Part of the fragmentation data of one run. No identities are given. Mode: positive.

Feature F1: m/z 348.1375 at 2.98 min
|m/e|I (%)|
|---|---|
|330.122|100|
|132.048|47|
|244.111|30|
|331.126|14|
|248.142|14|
|129.105|10|
|133.055|8|
|86.101|8|
|105.062|7|
|136.079|6|

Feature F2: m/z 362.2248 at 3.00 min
|m/e|I (%)|
|---|---|
|362.220|100|
|165.095|75|
|239.131|67|
|137.100|59|
|95.090|49|
|85.034|42|
|139.079|25|
|155.110|20|
|144.106|17|
|109.105|16|

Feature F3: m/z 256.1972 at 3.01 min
|m/e|I (%)|
|---|---|
|256.194|100|
|238.183|77|
|220.172|48|
|239.186|10|
|120.083|6|
|221.176|5|
|124.117|4|
|110.075|4|
|108.086|3|
|70.071|3|

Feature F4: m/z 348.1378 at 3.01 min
|m/e|I (%)|
|---|---|
|348.133|100|
|330.123|99|
|132.048|73|
|244.111|64|
|187.111|39|
|86.101|39|
|129.105|22|
|70.070|22|
|130.089|21|
|142.090|21|

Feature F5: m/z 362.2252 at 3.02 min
|m/e|I (%)|
|---|---|
|165.094|100|
|239.130|84|
|137.100|77|
|95.090|77|
|85.033|70|
|109.105|32|
|139.079|30|
|155.110|30|
|183.105|24|
|144.106|23|

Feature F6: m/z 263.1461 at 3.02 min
|m/e|I (%)|
|---|---|
|120.085|100|
|116.075|25|
|103.059|14|
|121.088|8|
|70.071|7|
|110.075|3|
|84.086|3|
|86.102|2|
|130.090|2|

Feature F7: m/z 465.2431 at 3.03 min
|m/e|I (%)|
|---|---|
|279.137|100|
|159.116|36|
|280.140|25|
|70.070|22|
|136.079|17|
|86.101|15|
|110.074|14|
|72.086|13|
|156.079|13|
|120.085|12|

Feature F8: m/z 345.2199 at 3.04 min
|m/e|I (%)|
|---|---|
|187.111|100|
|212.095|74|
|166.089|55|
|169.101|43|
|141.107|39|
|72.086|39|
|229.122|35|
|86.102|32|
|142.090|27|
|127.090|23|

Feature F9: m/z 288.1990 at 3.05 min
|m/e|I (%)|
|---|---|
|132.106|100|
|143.121|64|
|72.086|59|
|86.102|58|
|189.127|40|
|129.105|26|
|110.075|21|
|170.100|20|
|157.101|12|
|130.070|11|

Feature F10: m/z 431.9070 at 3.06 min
|m/e|I (%)|
|---|---|
|289.141|100|
|86.100|86|
|221.095|76|
|257.115|66|
|177.106|62|
|195.081|62|
|267.103|51|
|342.168|51|
|134.064|42|
|317.137|39|

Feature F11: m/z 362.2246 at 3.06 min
|m/e|I (%)|
|---|---|
|109.105|100|
|362.220|47|
|165.094|38|
|316.214|33|
|216.090|29|
|85.032|28|
|239.128|26|
|95.089|23|
|155.112|22|
|183.112|21|

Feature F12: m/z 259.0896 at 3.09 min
|m/e|I (%)|
|---|---|
|188.086|100|
|232.075|90|
|214.064|89|
|120.085|48|
|170.075|32|
|215.065|17|
|216.079|12|
|146.064|12|
|158.074|12|
|103.058|10|

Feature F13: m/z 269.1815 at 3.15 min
|m/e|I (%)|
|---|---|
|133.105|100|
|135.085|69|
|179.110|69|
|105.075|58|
|147.120|56|
|145.105|56|
|95.090|49|
|120.085|48|
|175.117|48|
|107.090|47|

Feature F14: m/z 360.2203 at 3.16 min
|m/e|I (%)|
|---|---|
|243.137|100|
|132.105|86|
|201.126|82|
|197.133|80|
|86.101|53|
|102.059|52|
|72.087|48|
|84.050|28|
|229.122|21|
|120.085|18|

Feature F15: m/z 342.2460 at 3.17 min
|m/e|I (%)|
|---|---|
|86.101|100|
|199.183|47|
|116.075|40|
|110.075|24|
|296.199|9|
|120.083|9|
|70.070|8|
|156.081|8|
|136.082|7|
|84.084|7|

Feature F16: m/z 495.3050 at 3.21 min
|m/e|I (%)|
|---|---|
|466.271|100|
|478.272|43|
|155.122|42|
|421.213|38|
|467.275|33|
|452.256|32|
|112.117|27|
|225.093|23|
|479.273|17|
|100.080|16|

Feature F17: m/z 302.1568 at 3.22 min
|m/e|I (%)|
|---|---|
|159.095|100|
|132.085|32|
|170.063|14|
|130.069|14|
|144.084|9|
|114.058|8|
|231.123|8|
|160.098|7|
|142.069|7|
|116.074|6|

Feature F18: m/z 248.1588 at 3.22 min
|m/e|I (%)|
|---|---|
|225.094|100|
|155.121|48|
|112.116|23|
|226.095|14|
|210.069|14|
|91.058|12|
|84.085|12|
|107.053|10|
|131.053|10|
|113.076|9|

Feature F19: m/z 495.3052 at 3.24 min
|m/e|I (%)|
|---|---|
|495.298|100|
|466.272|28|
|155.121|12|
|421.214|12|
|478.272|11|
|467.275|10|
|452.255|8|
|225.094|8|
|112.116|8|
|129.143|5|

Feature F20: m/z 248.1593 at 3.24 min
|m/e|I (%)|
|---|---|
|225.094|100|
|155.122|63|
|107.053|22|
|112.116|21|
|210.071|16|
|226.097|15|
|113.075|14|
|84.087|12|
|91.060|11|
|131.053|11|

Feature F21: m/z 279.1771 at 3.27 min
|m/e|I (%)|
|---|---|
|86.101|100|
|120.085|48|
|191.074|12|
|69.076|10|
|166.090|8|
|163.077|5|
|103.059|5|
|121.087|4|
|87.105|4|
|159.096|4|

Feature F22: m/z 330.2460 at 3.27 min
|m/e|I (%)|
|---|---|
|171.154|100|
|72.086|77|
|231.174|20|
|86.101|12|
|132.106|9|
|110.075|9|
|199.148|8|
|172.157|7|
|84.086|6|
|173.134|6|

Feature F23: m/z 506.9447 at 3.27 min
|m/e|I (%)|
|---|---|
|289.143|100|
|374.196|65|
|342.167|59|
|195.079|57|
|177.107|54|
|221.096|53|
|86.101|48|
|134.065|43|
|257.116|41|
|267.102|41|

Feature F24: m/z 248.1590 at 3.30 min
|m/e|I (%)|
|---|---|
|225.094|100|
|155.122|57|
|84.086|16|
|210.070|15|
|112.116|15|
|226.096|13|
|107.054|12|
|113.075|11|
|131.053|9|
|182.076|9|

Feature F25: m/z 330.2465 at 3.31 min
|m/e|I (%)|
|---|---|
|173.132|100|
|86.102|58|
|128.111|17|
|72.087|15|
|171.153|15|
|110.076|14|
|84.086|10|
|121.070|10|
|149.065|10|
|225.096|9|

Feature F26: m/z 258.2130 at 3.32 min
|m/e|I (%)|
|---|---|
|240.199|100|
|222.188|38|
|258.209|35|
|241.201|13|
|81.075|5|
|70.070|5|
|223.192|5|
|95.090|4|
|84.086|3|
|121.106|2|

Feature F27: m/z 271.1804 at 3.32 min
|m/e|I (%)|
|---|---|
|107.053|100|
|150.071|57|
|155.121|54|
|191.073|45|
|112.116|45|
|163.079|28|
|165.095|23|
|135.048|22|
|84.086|22|
|206.120|12|

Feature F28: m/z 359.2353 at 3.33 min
|m/e|I (%)|
|---|---|
|86.101|100|
|141.106|62|
|212.094|53|
|229.121|43|
|166.091|39|
|200.142|37|
|183.116|35|
|187.112|33|
|246.148|29|
|132.105|26|

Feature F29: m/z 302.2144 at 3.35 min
|m/e|I (%)|
|---|---|
|86.101|100|
|143.122|66|
|132.106|18|
|218.156|14|
|189.126|8|
|87.105|6|
|171.117|4|
|120.085|4|
|144.125|4|
|159.095|4|

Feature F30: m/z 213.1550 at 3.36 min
|m/e|I (%)|
|---|---|
|135.121|100|
|93.074|31|
|107.090|21|
|79.060|17|
|136.124|11|
|133.104|11|
|105.074|8|
|91.059|8|
|81.076|6|
|149.136|5|

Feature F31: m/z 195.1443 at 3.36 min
|m/e|I (%)|
|---|---|
|135.121|100|
|93.074|38|
|79.059|25|
|107.091|23|
|135.048|22|
|133.105|18|
|95.054|14|
|91.061|12|
|136.124|12|
|105.075|10|

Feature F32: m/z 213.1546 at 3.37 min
|m/e|I (%)|
|---|---|
|135.121|100|
|93.074|29|
|107.090|22|
|79.060|21|
|133.105|15|
|91.059|13|
|136.124|8|
|97.070|7|
|105.073|6|
|83.054|5|

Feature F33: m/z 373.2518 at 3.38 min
|m/e|I (%)|
|---|---|
|86.101|100|
|242.152|83|
|197.132|55|
|132.106|47|
|243.138|46|
|215.142|40|
|131.122|36|
|120.085|21|
|196.148|21|
|84.087|20|

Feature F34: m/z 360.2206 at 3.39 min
|m/e|I (%)|
|---|---|
|201.127|100|
|86.101|71|
|289.129|37|
|120.085|35|
|200.142|28|
|155.122|27|
|141.106|26|
|183.116|26|
|156.108|24|
|132.106|21|

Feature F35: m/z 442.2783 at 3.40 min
|m/e|I (%)|
|---|---|
|206.121|100|
|442.272|30|
|205.137|17|
|277.194|16|
|207.124|14|
|276.210|12|
|107.053|11|
|294.220|11|
|425.245|9|
|220.136|7|

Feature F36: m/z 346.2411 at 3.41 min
|m/e|I (%)|
|---|---|
|187.148|100|
|86.101|56|
|233.152|43|
|142.126|27|
|132.105|25|
|215.143|20|
|74.065|13|
|101.076|9|
|275.152|9|
|110.076|6|

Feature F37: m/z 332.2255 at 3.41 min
|m/e|I (%)|
|---|---|
|173.132|100|
|86.101|54|
|128.111|11|
|132.106|11|
|120.085|8|
|219.137|8|
|201.129|7|
|174.136|7|
|87.059|5|
|207.069|4|

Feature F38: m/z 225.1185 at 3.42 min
|m/e|I (%)|
|---|---|
|163.062|100|
|167.074|53|
|162.059|37|
|119.089|25|
|107.054|21|
|145.051|17|
|134.064|11|
|137.100|10|
|135.065|10|
|145.104|9|

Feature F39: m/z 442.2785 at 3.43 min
|m/e|I (%)|
|---|---|
|206.121|100|
|442.272|26|
|205.137|17|
|277.195|15|
|207.124|14|
|107.053|12|
|276.210|11|
|294.220|10|
|220.137|8|
|425.246|8|

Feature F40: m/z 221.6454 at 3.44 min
|m/e|I (%)|
|---|---|
|162.059|100|
|107.053|93|
|206.121|22|
|144.049|15|
|134.064|11|
|148.043|9|
|163.060|9|
|116.054|9|
|108.056|7|
|105.049|4|

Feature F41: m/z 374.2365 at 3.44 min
|m/e|I (%)|
|---|---|
|86.101|100|
|120.085|74|
|243.136|46|
|197.132|38|
|116.074|32|
|215.142|30|
|132.106|27|
|136.080|18|
|102.059|16|
|233.167|14|

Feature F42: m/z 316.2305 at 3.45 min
|m/e|I (%)|
|---|---|
|86.101|100|
|157.137|93|
|179.074|50|
|225.081|28|
|245.139|19|
|132.105|18|
|314.210|18|
|172.110|15|
|137.064|15|
|158.141|15|

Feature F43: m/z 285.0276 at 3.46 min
|m/e|I (%)|
|---|---|
|108.049|100|
|156.015|98|
|92.054|72|
|152.020|29|
|130.021|11|
|110.064|9|
|157.018|6|
|120.060|6|
|109.052|6|
|132.016|5|

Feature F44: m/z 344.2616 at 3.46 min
|m/e|I (%)|
|---|---|
|86.101|100|
|185.169|61|
|229.159|24|
|72.086|22|
|183.153|16|
|70.071|15|
|245.189|14|
|187.149|8|
|87.105|7|
|110.075|7|

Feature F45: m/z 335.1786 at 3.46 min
|m/e|I (%)|
|---|---|
|120.085|100|
|86.101|86|
|166.090|70|
|207.069|41|
|112.091|31|
|70.070|29|
|175.044|23|
|110.076|19|
|177.106|19|
|162.062|16|

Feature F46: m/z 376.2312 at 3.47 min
|m/e|I (%)|
|---|---|
|120.085|100|
|86.101|58|
|116.075|56|
|233.167|30|
|136.079|28|
|187.147|25|
|263.142|14|
|243.137|12|
|110.077|10|
|130.090|10|

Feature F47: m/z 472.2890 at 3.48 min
|m/e|I (%)|
|---|---|
|236.132|100|
|206.121|91|
|472.283|59|
|137.064|23|
|235.147|19|
|455.257|17|
|237.135|17|
|277.194|17|
|307.206|17|
|306.220|14|

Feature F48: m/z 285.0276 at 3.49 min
|m/e|I (%)|
|---|---|
|152.021|100|
|108.049|35|
|156.015|32|
|92.054|21|
|132.015|13|
|153.023|8|
|86.011|7|
|154.017|5|
|130.021|4|
|110.065|3|

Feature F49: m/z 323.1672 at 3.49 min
|m/e|I (%)|
|---|---|
|164.074|100|
|136.080|34|
|124.080|27|
|182.085|16|
|165.078|8|
|96.084|3|
|137.083|2|

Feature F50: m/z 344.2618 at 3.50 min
|m/e|I (%)|
|---|---|
|86.101|100|
|229.159|88|
|298.075|45|
|70.072|37|
|185.167|33|
|266.049|24|
|110.075|19|
|72.086|18|
|183.153|16|
|132.105|15|

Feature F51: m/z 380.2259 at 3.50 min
|m/e|I (%)|
|---|---|
|187.147|100|
|86.101|27|
|142.126|19|
|166.091|13|
|188.152|12|
|101.075|12|
|120.085|12|
|267.136|8|
|143.122|6|
|215.140|5|

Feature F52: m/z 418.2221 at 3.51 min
|m/e|I (%)|
|---|---|
|159.095|100|
|170.064|51|
|132.085|36|
|130.070|34|
|221.096|15|
|160.099|13|
|195.080|13|
|289.142|13|
|86.101|13|
|132.105|12|

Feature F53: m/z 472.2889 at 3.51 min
|m/e|I (%)|
|---|---|
|236.132|100|
|206.121|96|
|137.063|26|
|277.193|21|
|455.256|19|
|469.164|19|
|237.133|17|
|306.221|17|
|235.147|15|
|294.220|14|

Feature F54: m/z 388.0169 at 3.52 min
|m/e|I (%)|
|---|---|
|235.003|100|
|388.012|22|
|236.006|17|
|126.026|9|
|236.999|8|
|177.015|8|
|319.175|6|
|212.008|5|
|193.975|2|
|386.220|2|

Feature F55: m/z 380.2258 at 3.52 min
|m/e|I (%)|
|---|---|
|187.148|100|
|86.102|69|
|120.085|40|
|166.090|31|
|142.126|28|
|267.137|22|
|74.066|21|
|159.091|13|
|136.080|11|
|268.138|11|

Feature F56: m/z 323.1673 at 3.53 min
|m/e|I (%)|
|---|---|
|164.075|100|
|136.080|37|
|124.079|25|
|182.086|20|
|165.078|10|
|120.085|8|
|137.064|7|
|86.101|6|
|130.088|5|
|151.114|5|

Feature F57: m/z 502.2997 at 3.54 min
|m/e|I (%)|
|---|---|
|236.131|100|
|502.293|45|
|137.064|20|
|307.205|19|
|237.135|17|
|235.147|16|
|306.220|15|
|324.231|13|
|485.268|9|
|250.147|8|

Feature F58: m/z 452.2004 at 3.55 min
|m/e|I (%)|
|---|---|
|452.194|100|
|299.186|61|
|239.178|28|
|260.058|19|
|159.094|17|
|273.170|15|
|86.101|15|
|120.084|14|
|159.117|14|
|188.038|13|

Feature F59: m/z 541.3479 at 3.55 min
|m/e|I (%)|
|---|---|
|541.340|100|
|171.152|44|
|206.121|35|
|100.079|33|
|277.194|20|
|229.158|18|
|215.141|17|
|86.101|15|
|539.267|14|
|120.085|13|

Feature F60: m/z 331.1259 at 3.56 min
|m/e|I (%)|
|---|---|
|149.064|100|
|123.048|35|
|161.063|35|
|152.075|26|
|170.085|13|
|259.118|10|
|165.058|9|
|150.068|9|
|121.069|8|
|280.078|5|

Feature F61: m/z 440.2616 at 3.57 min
|m/e|I (%)|
|---|---|
|147.048|100|
|206.121|90|
|204.105|42|
|294.221|37|
|277.193|29|
|323.094|23|
|440.256|21|
|201.059|13|
|425.247|10|
|207.125|10|

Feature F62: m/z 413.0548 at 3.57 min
|m/e|I (%)|
|---|---|
|281.008|100|
|235.003|46|
|282.010|12|
|177.015|12|
|283.004|9|
|236.006|7|
|193.976|7|
|236.999|5|
|86.100|5|
|229.158|4|

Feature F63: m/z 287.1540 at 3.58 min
|m/e|I (%)|
|---|---|
|215.129|100|
|156.016|21|
|108.049|21|
|216.133|10|
|92.055|9|
|107.054|9|
|161.135|7|
|137.060|7|
|130.069|6|
|158.063|5|

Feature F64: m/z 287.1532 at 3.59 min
|m/e|I (%)|
|---|---|
|287.149|100|
|215.129|62|
|108.050|12|
|156.017|9|
|92.053|7|
|216.134|5|
|158.066|4|
|121.071|4|
|154.017|4|
|110.075|4|

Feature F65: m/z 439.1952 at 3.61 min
|m/e|I (%)|
|---|---|
|147.048|100|
|204.105|66|
|292.205|44|
|275.178|23|
|323.093|12|
|148.051|10|
|205.108|9|
|206.121|8|
|221.131|8|
|119.053|8|

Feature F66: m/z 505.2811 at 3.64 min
|m/e|I (%)|
|---|---|
|229.158|100|
|279.137|81|
|236.131|71|
|110.076|66|
|86.101|59|
|120.086|54|
|137.063|32|
|502.293|32|
|485.268|28|
|70.070|27|

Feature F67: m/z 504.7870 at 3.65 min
|m/e|I (%)|
|---|---|
|229.159|100|
|110.076|91|
|236.131|90|
|86.102|81|
|323.087|58|
|502.293|58|
|279.137|54|
|205.100|53|
|272.041|50|
|173.132|49|

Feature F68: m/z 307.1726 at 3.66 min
|m/e|I (%)|
|---|---|
|164.075|100|
|136.079|72|
|138.095|51|
|180.107|21|
|165.077|16|
|110.074|16|
|124.080|11|
|159.122|11|
|120.083|11|
|152.074|9|

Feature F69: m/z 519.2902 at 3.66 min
|m/e|I (%)|
|---|---|
|211.147|100|
|263.142|67|
|120.085|60|
|116.075|58|
|239.142|47|
|229.157|31|
|257.153|24|
|86.101|22|
|206.120|15|
|264.146|11|

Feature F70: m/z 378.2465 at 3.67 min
|m/e|I (%)|
|---|---|
|86.101|100|
|185.168|67|
|120.085|41|
|166.089|15|
|172.119|13|
|72.088|13|
|213.162|12|
|217.138|12|
|187.148|11|
|87.105|9|

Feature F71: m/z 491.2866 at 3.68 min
|m/e|I (%)|
|---|---|
|145.065|100|
|199.147|99|
|120.085|40|
|116.074|28|
|227.143|25|
|263.142|21|
|171.153|17|
|200.150|14|
|98.100|14|
|86.102|14|

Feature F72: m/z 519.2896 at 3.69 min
|m/e|I (%)|
|---|---|
|231.173|100|
|118.090|91|
|211.147|89|
|263.141|84|
|116.075|67|
|120.085|67|
|259.168|42|
|239.143|37|
|229.158|29|
|264.146|16|

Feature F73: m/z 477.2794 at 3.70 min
|m/e|I (%)|
|---|---|
|187.148|100|
|120.085|38|
|116.075|32|
|263.142|31|
|215.142|28|
|188.151|11|
|354.230|8|
|86.101|6|
|264.145|5|
|142.127|5|

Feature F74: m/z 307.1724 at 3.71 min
|m/e|I (%)|
|---|---|
|164.074|100|
|136.080|69|
|138.095|53|
|152.074|12|
|228.051|10|
|124.080|10|
|126.096|9|
|137.083|7|
|166.090|7|
|165.078|6|

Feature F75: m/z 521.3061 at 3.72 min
|m/e|I (%)|
|---|---|
|231.173|100|
|118.091|93|
|263.142|79|
|211.148|73|
|116.075|70|
|120.085|53|
|259.168|38|
|239.143|30|
|229.159|27|
|86.101|17|

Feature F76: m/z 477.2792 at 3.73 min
|m/e|I (%)|
|---|---|
|187.148|100|
|120.085|41|
|116.075|31|
|263.142|30|
|215.142|27|
|188.151|13|
|86.101|7|
|264.146|5|
|142.127|5|
|121.088|4|

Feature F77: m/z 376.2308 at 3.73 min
|m/e|I (%)|
|---|---|
|263.142|100|
|120.085|74|
|70.071|30|
|149.063|26|
|217.137|20|
|229.160|19|
|86.100|17|
|137.027|15|
|264.142|13|
|303.148|13|

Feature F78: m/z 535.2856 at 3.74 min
|m/e|I (%)|
|---|---|
|245.153|100|
|263.142|68|
|132.069|59|
|116.075|50|
|120.085|41|
|273.147|38|
|225.163|36|
|253.158|20|
|246.156|16|
|86.101|14|

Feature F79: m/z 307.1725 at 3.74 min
|m/e|I (%)|
|---|---|
|164.074|100|
|136.080|88|
|124.079|64|
|138.096|52|
|162.060|46|
|166.090|40|
|228.052|12|
|165.080|12|
|152.076|12|
|120.086|12|

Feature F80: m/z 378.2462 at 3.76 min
|m/e|I (%)|
|---|---|
|120.085|100|
|86.101|42|
|185.169|30|
|263.141|22|
|70.071|17|
|72.086|14|
|121.087|12|
|279.173|12|
|219.153|11|
|193.124|10|

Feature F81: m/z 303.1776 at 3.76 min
|m/e|I (%)|
|---|---|
|180.105|100|
|124.079|25|
|138.096|11|
|181.109|8|
|136.080|8|
|286.052|6|
|163.114|6|
|121.093|6|
|162.061|6|
|120.083|5|

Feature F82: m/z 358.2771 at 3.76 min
|m/e|I (%)|
|---|---|
|86.101|100|
|199.184|40|
|245.190|22|
|132.106|7|
|227.181|7|
|87.105|7|
|137.064|6|
|204.065|6|
|110.075|5|
|126.025|5|

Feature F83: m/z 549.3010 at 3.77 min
|m/e|I (%)|
|---|---|
|146.085|100|
|259.168|69|
|263.142|54|
|239.179|40|
|287.163|39|
|116.075|34|
|120.085|24|
|267.173|16|
|100.080|13|
|264.146|11|

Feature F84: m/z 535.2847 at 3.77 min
|m/e|I (%)|
|---|---|
|245.152|100|
|263.142|76|
|132.070|56|
|116.074|45|
|120.085|45|
|273.147|36|
|225.163|33|
|253.157|24|
|246.157|17|
|86.102|17|

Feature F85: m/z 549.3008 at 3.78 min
|m/e|I (%)|
|---|---|
|146.085|100|
|259.168|67|
|263.142|46|
|287.163|30|
|239.178|30|
|116.075|30|
|120.085|23|
|100.080|14|
|267.173|13|
|260.171|9|

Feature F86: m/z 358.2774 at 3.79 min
|m/e|I (%)|
|---|---|
|86.101|100|
|199.184|40|
|245.189|17|
|137.063|15|
|132.107|9|
|87.104|9|
|105.073|8|
|130.089|8|
|204.069|7|
|151.115|6|

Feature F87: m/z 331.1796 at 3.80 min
|m/e|I (%)|
|---|---|
|259.154|100|
|331.176|97|
|269.192|11|
|260.159|10|
|287.203|9|
|251.180|6|
|241.199|5|
|259.204|3|
|155.088|3|
|157.106|3|

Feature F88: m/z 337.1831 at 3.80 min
|m/e|I (%)|
|---|---|
|164.074|100|
|136.080|30|
|182.085|22|
|124.080|11|
|165.077|9|
|126.095|6|
|166.088|6|
|137.085|4|
|180.069|4|
|133.106|3|

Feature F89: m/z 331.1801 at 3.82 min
|m/e|I (%)|
|---|---|
|259.155|100|
|331.176|91|
|269.193|31|
|241.199|21|
|287.204|17|
|251.182|15|
|137.101|12|
|260.159|10|
|259.208|10|
|211.151|8|

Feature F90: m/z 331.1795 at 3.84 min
|m/e|I (%)|
|---|---|
|331.176|100|
|259.155|76|
|260.160|15|
|269.194|14|
|251.182|7|
|137.102|6|
|273.170|6|
|145.107|5|
|225.095|5|
|259.211|5|

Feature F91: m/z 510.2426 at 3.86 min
|m/e|I (%)|
|---|---|
|510.237|100|
|357.227|42|
|273.170|23|
|260.060|19|
|331.212|16|
|215.130|15|
|376.143|12|
|434.183|11|
|188.038|10|
|358.231|9|

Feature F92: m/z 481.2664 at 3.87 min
|m/e|I (%)|
|---|---|
|481.260|100|
|356.246|100|
|126.026|48|
|85.033|45|
|231.163|32|
|357.250|27|
|149.137|21|
|302.145|20|
|269.178|19|
|167.147|16|

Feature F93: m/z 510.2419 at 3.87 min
|m/e|I (%)|
|---|---|
|510.237|100|
|357.228|41|
|273.171|20|
|260.060|19|
|331.212|17|
|215.129|14|
|188.040|10|
|376.142|10|
|434.186|9|
|318.100|8|

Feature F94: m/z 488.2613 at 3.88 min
|m/e|I (%)|
|---|---|
|238.078|100|
|180.036|38|
|152.041|29|
|108.015|27|
|166.057|21|
|86.101|14|
|243.140|13|
|206.121|12|
|263.143|12|
|126.027|12|

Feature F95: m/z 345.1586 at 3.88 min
|m/e|I (%)|
|---|---|
|273.134|100|
|345.154|97|
|287.150|15|
|274.139|11|
|327.100|10|
|145.105|7|
|299.105|7|
|309.092|7|
|159.123|7|
|215.128|5|

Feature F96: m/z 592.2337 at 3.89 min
|m/e|I (%)|
|---|---|
|209.136|100|
|333.224|71|
|476.248|66|
|351.234|54|
|458.238|23|
|210.139|22|
|126.026|20|
|477.253|19|
|334.227|19|
|227.147|18|

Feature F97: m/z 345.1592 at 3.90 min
|m/e|I (%)|
|---|---|
|273.134|100|
|287.146|12|
|327.098|11|
|133.105|10|
|309.093|9|
|131.091|9|
|274.137|8|
|93.073|8|
|147.119|8|
|107.089|8|

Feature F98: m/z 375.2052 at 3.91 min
|m/e|I (%)|
|---|---|
|303.181|100|
|375.201|93|
|304.184|14|
|110.076|2|
|171.119|2|
|135.122|2|
|147.120|2|
|137.100|2|
|167.075|2|

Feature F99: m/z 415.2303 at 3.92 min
|m/e|I (%)|
|---|---|
|220.136|100|
|137.064|85|
|250.147|77|
|237.163|54|
|267.173|41|
|107.053|31|
|72.086|16|
|221.139|15|
|251.150|15|
|179.074|13|

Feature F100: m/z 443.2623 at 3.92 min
|m/e|I (%)|
|---|---|
|206.121|100|
|295.204|37|
|278.178|22|
|130.126|21|
|107.054|17|
|207.124|14|
|277.194|8|
|296.207|8|
|149.064|6|
|443.256|5|

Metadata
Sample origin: Mus musculus
Acquired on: impact
Preparation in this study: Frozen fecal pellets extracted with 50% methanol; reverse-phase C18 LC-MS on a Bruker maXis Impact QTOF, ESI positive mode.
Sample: health: healthy; time: day 14 post-infection; method: LC-MS C18 positive ESI, maXis Impact; extract: 50% methanol; treatment: uninfected control; infection phase: post; material: feces; latitude and longitude as deposited: 32.84 N, 117.26 W
